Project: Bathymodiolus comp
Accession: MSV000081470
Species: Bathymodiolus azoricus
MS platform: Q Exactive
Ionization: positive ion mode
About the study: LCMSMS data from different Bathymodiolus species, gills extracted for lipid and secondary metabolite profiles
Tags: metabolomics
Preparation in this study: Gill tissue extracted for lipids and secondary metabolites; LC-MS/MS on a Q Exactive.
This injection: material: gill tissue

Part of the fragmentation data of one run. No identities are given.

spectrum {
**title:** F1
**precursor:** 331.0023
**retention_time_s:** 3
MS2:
98.9846,100 | 174.9923,5 | 176.9890,8 | 258.8771,11 | 269.2668,22 | 302.8669,14
}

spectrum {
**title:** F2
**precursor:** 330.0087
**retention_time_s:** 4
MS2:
98.9846,100 | 174.9924,7 | 176.9889,5 | 258.8770,4 | 268.2634,70 | 269.2666,14 |
302.8671,6
}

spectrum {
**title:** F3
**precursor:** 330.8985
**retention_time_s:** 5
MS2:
98.9845,100 | 174.9922,5 | 176.9891,8 | 258.8770,12 | 269.2667,23 | 302.8669,13
}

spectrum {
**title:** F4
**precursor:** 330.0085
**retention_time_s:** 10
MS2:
98.9846,100 | 174.9920,6 | 176.9891,5 | 268.2633,65 | 269.2667,14 | 302.8665,6
}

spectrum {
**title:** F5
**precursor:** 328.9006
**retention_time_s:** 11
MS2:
98.9845,100 | 174.9922,10 | 176.9891,4 | 256.8789,5 | 268.2634,46 | 300.8685,6
}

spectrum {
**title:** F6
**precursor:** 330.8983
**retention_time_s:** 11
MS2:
98.9846,100 | 174.9922,5 | 176.9892,8 | 258.8770,11 | 269.2667,23 | 302.8669,13
}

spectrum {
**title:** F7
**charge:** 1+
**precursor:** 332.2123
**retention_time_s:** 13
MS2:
98.9845,78 | 100.9886,3 | 136.0616,5 | 176.9884,7 | 259.8786,7 | 260.8747,21 |
270.2699,10 | 286.8539,6 | 303.8663,9 | 304.8649,26 | 320.8704,4 | 332.2125,100
}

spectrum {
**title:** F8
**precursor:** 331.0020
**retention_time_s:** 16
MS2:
98.9846,100 | 174.9922,5 | 176.9892,8 | 258.8772,12 | 269.2667,25 | 302.8671,15
}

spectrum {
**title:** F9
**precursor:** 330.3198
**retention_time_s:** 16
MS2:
98.9846,100 | 174.9922,5 | 176.9890,8 | 258.8770,11 | 268.2633,33 | 269.2667,25 |
302.8668,14
}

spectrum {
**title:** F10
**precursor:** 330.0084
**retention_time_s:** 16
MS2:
98.9846,100 | 174.9922,7 | 176.9890,5 | 258.8771,5 | 268.2634,75 | 269.2666,15 |
302.8670,5
}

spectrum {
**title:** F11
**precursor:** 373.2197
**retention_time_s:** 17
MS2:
73.0475,6 | 90.9767,1 | 91.0578,22 | 93.0545,3 | 264.8800,1 | 270.9755,3 |
285.0101,4 | 286.0101,3 | 287.0066,11 | 288.0079,1 | 301.0586,2 | 305.0188,2 |
357.0680,3 | 373.2197,100
}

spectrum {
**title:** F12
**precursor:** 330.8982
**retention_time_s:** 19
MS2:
98.9846,100 | 174.9921,6 | 176.9890,8 | 258.8770,12 | 269.2667,26 | 284.8558,5 |
302.8669,16
}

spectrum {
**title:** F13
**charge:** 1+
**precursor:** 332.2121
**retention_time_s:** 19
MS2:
98.9846,87 | 136.0615,5 | 163.9398,4 | 176.9895,8 | 210.0560,4 | 259.8800,8 |
260.8746,24 | 261.8562,6 | 270.2696,11 | 286.8533,7 | 303.8676,12 | 304.8644,28 |
332.2123,100
}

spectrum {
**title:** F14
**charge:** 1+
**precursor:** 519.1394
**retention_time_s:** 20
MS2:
67.0240,24 | 91.0578,40 | 149.0444,22 | 167.0552,56 | 239.0952,7 | 281.0521,12 |
299.0617,100 | 300.0620,18 | 344.9763,37 | 359.0298,8 | 415.0363,5
}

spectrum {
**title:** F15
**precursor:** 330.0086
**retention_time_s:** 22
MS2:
98.9846,100 | 174.9921,7 | 176.9891,4 | 258.8774,4 | 268.2633,69 | 269.2666,15 |
302.8667,6
}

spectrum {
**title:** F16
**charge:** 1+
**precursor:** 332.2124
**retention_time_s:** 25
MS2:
98.9845,75 | 136.0616,5 | 176.9890,6 | 259.8781,7 | 260.8746,20 | 261.8561,5 |
269.2672,3 | 270.2691,9 | 286.8549,7 | 303.8673,8 | 304.8645,28 | 320.8702,4 |
332.2123,100
}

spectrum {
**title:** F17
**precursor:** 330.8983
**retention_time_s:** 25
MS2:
98.9846,100 | 174.9920,5 | 176.9890,8 | 258.8770,11 | 269.2666,26 | 302.8669,13
}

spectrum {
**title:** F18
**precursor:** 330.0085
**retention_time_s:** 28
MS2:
98.9846,100 | 174.9922,6 | 176.9891,5 | 258.8772,4 | 268.2635,69 | 269.2668,14 |
302.8669,5
}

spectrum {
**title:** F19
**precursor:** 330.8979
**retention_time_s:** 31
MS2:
98.9846,100 | 174.9921,5 | 176.9890,8 | 258.8769,12 | 269.2666,25 | 302.8668,14
}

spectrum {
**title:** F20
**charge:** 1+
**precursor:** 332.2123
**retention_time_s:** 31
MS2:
66.9710,7 | 98.9846,93 | 100.9887,6 | 136.0618,7 | 176.9885,9 | 258.8774,4 |
259.8782,8 | 260.8746,25 | 261.8567,4 | 270.2690,11 | 286.8522,8 | 303.8656,9 |
304.8645,26 | 332.2124,100
}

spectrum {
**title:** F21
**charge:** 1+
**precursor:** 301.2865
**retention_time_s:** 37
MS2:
80.9484,11 | 120.0034,8 | 169.9859,5 | 185.9601,8 | 200.9725,8 | 218.9835,78 |
219.9845,16 | 232.0151,20 | 240.2320,100 | 241.2354,8 | 241.9989,4 | 260.0100,48 |
261.0112,12 | 301.2847,5
}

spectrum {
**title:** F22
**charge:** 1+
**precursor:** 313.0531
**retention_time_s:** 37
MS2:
80.9484,56 | 82.9454,27 | 90.9770,5 | 120.0034,51 | 140.0681,36 | 169.9857,48 |
181.0096,100 | 185.9598,14 | 187.9569,7 | 199.0199,7 | 207.0279,9 | 225.0376,19 |
289.9616,8 | 313.0513,18
}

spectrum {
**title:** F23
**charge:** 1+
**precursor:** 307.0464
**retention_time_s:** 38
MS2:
82.9455,16 | 96.9222,36 | 112.8960,97 | 120.0034,21 | 134.0188,23 | 140.0681,48 |
160.0349,16 | 169.9857,90 | 170.9888,17 | 171.9811,17 | 174.0386,100 | 175.0016,58 |
180.8944,19 | 191.0402,26
}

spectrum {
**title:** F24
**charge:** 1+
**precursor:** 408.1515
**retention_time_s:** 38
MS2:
80.9484,5 | 96.9222,25 | 98.9193,10 | 112.8960,6 | 114.8932,6 | 135.9771,5 |
140.0681,100 | 156.0421,26 | 169.9857,15 | 185.9599,13 | 201.9339,8
}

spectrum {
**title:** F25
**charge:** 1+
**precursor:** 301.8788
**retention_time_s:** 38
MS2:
80.9484,15 | 96.9221,20 | 112.8959,6 | 120.0033,5 | 140.0681,22 | 156.0420,27 |
169.9857,15 | 185.9600,100 | 218.9834,6 | 240.2319,29 | 241.2354,5
}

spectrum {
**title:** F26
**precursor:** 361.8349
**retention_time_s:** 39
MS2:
80.9484,5 | 96.9221,12 | 98.9193,10 | 112.8960,6 | 120.0033,15 | 140.0681,45 |
156.0420,68 | 157.0457,5 | 169.9857,18 | 185.9599,100 | 187.9570,12 | 214.0061,9
}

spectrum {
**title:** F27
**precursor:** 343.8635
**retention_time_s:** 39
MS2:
80.9483,11 | 90.9771,4 | 112.8959,5 | 140.0681,62 | 156.0420,4 | 169.9857,100 |
196.8681,4
}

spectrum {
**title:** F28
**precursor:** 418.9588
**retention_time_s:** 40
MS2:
80.9484,6 | 96.9222,15 | 98.9193,7 | 112.8959,9 | 118.0865,4 | 120.0033,7 |
140.0681,40 | 156.0420,100 | 169.9857,18 | 185.9598,48 | 187.9567,4 | 240.2320,8 |
361.0024,4
}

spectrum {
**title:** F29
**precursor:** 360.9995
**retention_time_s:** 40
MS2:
80.9484,8 | 96.9221,10 | 98.9194,8 | 112.8960,6 | 120.0034,11 | 140.0682,49 |
156.0421,100 | 169.9858,16 | 185.9599,56 | 187.9569,6 | 214.0062,13
}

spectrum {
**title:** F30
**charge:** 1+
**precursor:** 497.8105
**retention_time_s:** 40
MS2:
80.9484,10 | 96.9222,11 | 112.8960,21 | 114.8934,11 | 120.0034,13 | 135.9771,9 |
140.0681,100 | 156.0421,85 | 158.0400,8 | 169.9857,29 | 185.9599,56 | 187.9568,10 |
201.9339,17 | 203.9314,8
}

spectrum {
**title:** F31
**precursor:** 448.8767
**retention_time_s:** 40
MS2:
59.0611,13 | 80.9483,10 | 96.9222,16 | 98.9194,7 | 112.8960,13 | 120.0033,7 |
140.0681,80 | 156.0420,53 | 169.9857,36 | 185.9598,100 | 201.9337,9 | 257.1471,5 |
316.9820,6 | 332.9560,13
}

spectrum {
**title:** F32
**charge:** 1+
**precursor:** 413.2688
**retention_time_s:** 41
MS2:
80.9484,8 | 82.9454,5 | 96.9221,8 | 112.8960,20 | 114.8932,5 | 120.0033,12 |
140.0681,100 | 141.0718,7 | 156.0420,23 | 169.9857,57 | 180.8943,6 | 185.9598,7 |
301.1406,6 | 413.2657,8
}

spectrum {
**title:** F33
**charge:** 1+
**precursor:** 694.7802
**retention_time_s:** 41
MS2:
74.0970,5 | 112.8960,13 | 114.8932,5 | 140.0681,100 | 141.0717,5 | 156.0421,83 |
157.0457,5 | 158.0399,6 | 169.9856,6 | 185.9598,13 | 201.9340,7 | 257.1470,9 |
316.9823,4
}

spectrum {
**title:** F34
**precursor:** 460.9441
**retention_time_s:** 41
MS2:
80.9484,4 | 96.9222,5 | 112.8960,10 | 120.0033,4 | 140.0682,100 | 141.0717,4 |
156.0421,21 | 169.9858,30 | 185.9598,7
}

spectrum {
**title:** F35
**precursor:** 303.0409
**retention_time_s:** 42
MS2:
80.9483,27 | 82.9454,6 | 96.9222,4 | 98.9193,8 | 112.8959,12 | 120.0033,27 |
140.0681,61 | 156.0420,100 | 169.9857,9 | 185.9599,46 | 187.9568,7 | 220.9810,6
}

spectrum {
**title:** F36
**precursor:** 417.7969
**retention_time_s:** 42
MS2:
80.9484,12 | 96.9222,34 | 98.9194,8 | 112.8960,14 | 114.8933,6 | 118.0865,9 |
120.0034,8 | 140.0681,50 | 156.0421,69 | 169.9857,25 | 185.9599,100 | 240.2321,12 |
301.2846,6 | 303.1398,9
}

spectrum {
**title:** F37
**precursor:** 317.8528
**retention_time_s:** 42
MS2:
80.9484,4 | 96.9222,8 | 112.8959,12 | 140.0681,29 | 156.0420,10 | 169.9857,100 |
185.9598,7 | 201.9340,16
}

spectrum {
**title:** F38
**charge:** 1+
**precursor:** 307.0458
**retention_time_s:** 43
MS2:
80.9484,20 | 82.9454,19 | 96.9222,58 | 112.8960,93 | 114.8934,25 | 120.0034,27 |
134.0189,25 | 140.0681,100 | 156.0420,36 | 169.9857,55 | 174.0386,86 | 175.0017,42 |
180.8943,51 | 191.0402,33
}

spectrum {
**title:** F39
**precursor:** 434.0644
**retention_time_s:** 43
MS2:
96.9222,8 | 112.8960,14 | 114.8933,5 | 140.0681,100 | 156.0420,31 | 169.9857,31 |
185.9598,12 | 201.9338,12 | 316.9822,9
}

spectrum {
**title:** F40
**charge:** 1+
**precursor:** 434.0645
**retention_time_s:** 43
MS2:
80.9483,9 | 96.9221,22 | 98.9193,7 | 112.8960,30 | 114.8932,16 | 120.0033,7 |
135.9771,15 | 140.0682,80 | 141.0717,10 | 156.0421,100 | 169.9857,70 | 185.9598,45 |
201.9339,32 | 316.9821,16
}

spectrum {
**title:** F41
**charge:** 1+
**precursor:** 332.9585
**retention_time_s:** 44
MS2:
80.9484,15 | 82.9454,5 | 96.9222,7 | 98.9194,4 | 112.8960,5 | 120.0034,12 |
140.0681,52 | 156.0420,14 | 169.9857,26 | 185.9599,100 | 291.0164,10
}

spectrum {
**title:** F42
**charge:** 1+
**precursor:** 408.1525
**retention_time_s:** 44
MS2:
96.9221,7 | 135.9771,5 | 140.0681,100 | 156.0421,20 | 169.9857,7 | 185.9599,11 |
201.9341,5
}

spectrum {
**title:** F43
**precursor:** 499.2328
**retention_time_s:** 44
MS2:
96.9221,5 | 112.8960,16 | 114.8933,7 | 120.0034,13 | 135.9771,7 | 140.0681,100 |
156.0421,52 | 169.9857,24 | 185.9599,17 | 201.9337,8 | 265.0701,27 | 266.9993,7 |
382.1490,85 | 383.1512,12
}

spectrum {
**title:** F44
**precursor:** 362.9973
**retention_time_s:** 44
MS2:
80.9483,9 | 96.9221,5 | 98.9193,6 | 112.8959,12 | 120.0034,27 | 140.0681,100 |
141.0716,6 | 156.0420,82 | 157.0458,6 | 158.0400,14 | 169.9857,33 | 185.9599,20 |
187.9568,7
}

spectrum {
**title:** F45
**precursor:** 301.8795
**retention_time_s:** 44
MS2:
59.0612,6 | 80.9485,17 | 96.9222,20 | 112.8960,8 | 120.0034,24 | 135.9772,6 |
140.0682,55 | 156.0421,91 | 169.9858,30 | 176.0660,6 | 185.9600,100 | 218.9836,7 |
240.2321,67 | 241.2354,11
}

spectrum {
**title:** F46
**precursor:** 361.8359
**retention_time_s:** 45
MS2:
80.9483,5 | 96.9221,6 | 112.8959,5 | 120.0033,15 | 140.0681,72 | 156.0420,100 |
157.0457,7 | 169.9857,18 | 185.9597,46 | 187.9568,7 | 214.0061,16
}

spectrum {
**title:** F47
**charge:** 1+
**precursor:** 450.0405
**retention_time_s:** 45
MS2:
59.0611,16 | 112.8960,5 | 120.0034,7 | 140.0681,78 | 141.0715,4 | 156.0420,100 |
169.9857,18 | 185.9598,28 | 201.9338,5 | 219.0829,5 | 257.1467,6 | 332.1663,5
}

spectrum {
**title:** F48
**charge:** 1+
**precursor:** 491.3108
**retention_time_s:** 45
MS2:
112.8959,4 | 140.0681,100 | 156.0421,26 | 169.9857,32 | 185.9597,10 | 201.9338,7 |
219.0827,6 | 257.1470,35 | 316.9825,13
}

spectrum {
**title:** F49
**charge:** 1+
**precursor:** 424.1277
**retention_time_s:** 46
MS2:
120.0034,7 | 140.0681,100 | 141.0718,7 | 156.0420,78 | 169.9857,10 | 185.9600,6 |
201.9342,5 | 219.0828,51 | 235.0570,5
}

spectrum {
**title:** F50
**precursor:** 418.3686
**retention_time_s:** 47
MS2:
118.0864,63 | 140.0681,42 | 156.0420,30 | 169.0947,4 | 169.9856,6 | 185.9597,6 |
235.0566,6 | 240.2320,100 | 241.2352,8 | 301.2846,41 | 361.0024,6
}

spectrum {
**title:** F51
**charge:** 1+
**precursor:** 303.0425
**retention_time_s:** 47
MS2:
70.0657,5 | 84.0813,5 | 86.0969,4 | 129.1023,5 | 140.0681,33 | 156.0420,100 |
169.9857,11 | 175.1190,8 | 241.2355,17 | 244.1131,4
}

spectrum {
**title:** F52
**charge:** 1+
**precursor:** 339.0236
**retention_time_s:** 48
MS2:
169.9857,31 | 174.0138,6 | 174.9978,6 | 175.1189,17 | 191.0403,13 | 191.0766,11 |
192.0242,100 | 321.0535,13
}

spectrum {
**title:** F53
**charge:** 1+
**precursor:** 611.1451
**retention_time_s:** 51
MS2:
70.0657,8 | 129.1019,4 | 175.1190,5 | 287.0737,17 | 419.1157,100 | 420.1188,8 |
479.1007,5 | 611.1423,20
}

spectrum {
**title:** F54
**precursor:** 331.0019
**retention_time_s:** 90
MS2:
70.0657,5 | 84.0813,5 | 98.9845,100 | 174.9919,5 | 176.9889,8 | 258.8770,6 |
268.2634,5 | 269.2665,37 | 302.8667,6
}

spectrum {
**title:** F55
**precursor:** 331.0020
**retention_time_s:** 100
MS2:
70.0658,4 | 84.0813,5 | 98.9846,100 | 174.9923,5 | 176.9889,9 | 258.8771,5 |
268.2631,5 | 269.2667,36 | 302.8664,6
}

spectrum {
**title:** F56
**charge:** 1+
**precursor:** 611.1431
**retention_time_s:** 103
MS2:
70.0658,5 | 104.1074,7 | 184.0739,7 | 287.0735,17 | 419.1161,100 | 420.1194,9 |
611.1418,20
}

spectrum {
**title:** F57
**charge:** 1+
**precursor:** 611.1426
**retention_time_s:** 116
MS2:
70.0658,7 | 91.0578,5 | 104.1075,5 | 184.0739,10 | 287.0734,18 | 419.1160,100 |
420.1192,7 | 437.1275,4 | 479.1028,4 | 611.1432,22
}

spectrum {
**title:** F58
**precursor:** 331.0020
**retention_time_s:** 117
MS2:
98.9846,100 | 174.9920,5 | 176.9891,8 | 258.8772,6 | 268.2633,6 | 269.2667,39 |
302.8665,9
}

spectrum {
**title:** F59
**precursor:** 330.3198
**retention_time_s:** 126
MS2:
98.9846,100 | 174.9922,6 | 176.9890,7 | 258.8773,6 | 268.2633,59 | 269.2667,45 |
302.8668,8
}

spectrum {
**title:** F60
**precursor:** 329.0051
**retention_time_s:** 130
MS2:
98.9846,100 | 174.9921,10 | 176.9890,4 | 268.2633,79
}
